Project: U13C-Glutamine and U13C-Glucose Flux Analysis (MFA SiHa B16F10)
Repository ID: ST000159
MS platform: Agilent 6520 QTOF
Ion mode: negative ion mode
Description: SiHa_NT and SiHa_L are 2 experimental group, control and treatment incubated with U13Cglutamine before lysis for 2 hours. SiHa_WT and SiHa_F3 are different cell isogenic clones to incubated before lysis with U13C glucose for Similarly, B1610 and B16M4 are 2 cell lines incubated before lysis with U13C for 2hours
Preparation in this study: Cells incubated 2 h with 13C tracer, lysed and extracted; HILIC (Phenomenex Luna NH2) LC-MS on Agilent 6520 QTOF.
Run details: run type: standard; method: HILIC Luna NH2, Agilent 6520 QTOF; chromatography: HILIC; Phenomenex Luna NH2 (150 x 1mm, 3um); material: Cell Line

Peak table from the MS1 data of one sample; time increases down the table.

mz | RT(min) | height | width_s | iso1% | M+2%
422.232 | 28.83 | 1.4e3 | 18 | - | -
465.303 | 28.83 | 1.4e3 | 16 | - | -
239.064 | 28.83 | 1.3e3 | 19 | - | -
845.954 | 28.85 | 2.1e3 | 5 | - | -
425.261 | 28.85 | 2.0e3 | 54 | - | -
780.957 | 28.85 | 1.5e3 | 25 | - | -
866.015 | 28.85 | 1.4e3 | 65 | - | -
469.284 | 28.85 | 1.1e3 | 6 | - | -
396.869 | 28.87 | 1.1e3 | 14 | - | -
730.960 | 28.88 | 9.9e2 | 21 | - | -
193.056 | 28.90 | 2.4e3 | 81 | - | -
439.274 | 28.90 | 1.4e3 | 19 | - | -
994.956 | 28.90 | 1.1e3 | 8 | - | -
540.978 | 28.92 | 1.9e3 | 7 | - | -
445.072 | 28.92 | 1.2e3 | 9 | - | -
795.954 | 28.92 | 1.2e3 | 13 | - | -
372.979 | 28.93 | 1.9e3 | 15 | - | -
353.200 | 28.95 | 1.0e3 | 8 | - | -
519.089 | 28.97 | 1.5e3 | 14 | - | -
518.244 | 28.97 | 1.4e3 | 4 | - | -
407.275 | 28.97 | 1.4e3 | 7 | - | -
957.965 | 28.97 | 9.8e2 | 6 | - | -
335.209 | 28.97 | 9.6e2 | 8 | - | -
312.171 | 28.98 | 2.0e3 | 5 | - | -
256.237 | 28.98 | 9.4e2 | 13 | - | -
313.163 | 29.00 | 9.4e2 | 11 | - | -
144.993 | 29.02 | 2.0e3 | 23 | - | -
378.277 | 29.02 | 1.8e3 | 25 | - | -
381.241 | 29.03 | 1.7e3 | 19 | - | -
281.251 | 29.03 | 1.3e3 | 20 | - | -
442.118 | 29.03 | 1.2e3 | 12 | - | -
531.308 | 29.03 | 1.1e3 | 15 | - | -
454.272 | 29.03 | 9.9e2 | 36 | - | -
505.242 | 29.03 | 9.4e2 | 20 | - | -
575.275 | 29.05 | 2.5e3 | 13 | 40 | 28
518.093 | 29.05 | 2.0e3 | 15 | - | -
540.978 | 29.05 | 1.4e3 | 7 | - | -
513.311 | 29.05 | 1.3e3 | 20 | - | -
561.102 | 29.05 | 1.1e3 | 7 | - | -
258.925 | 29.05 | 9.7e2 | 11 | - | -
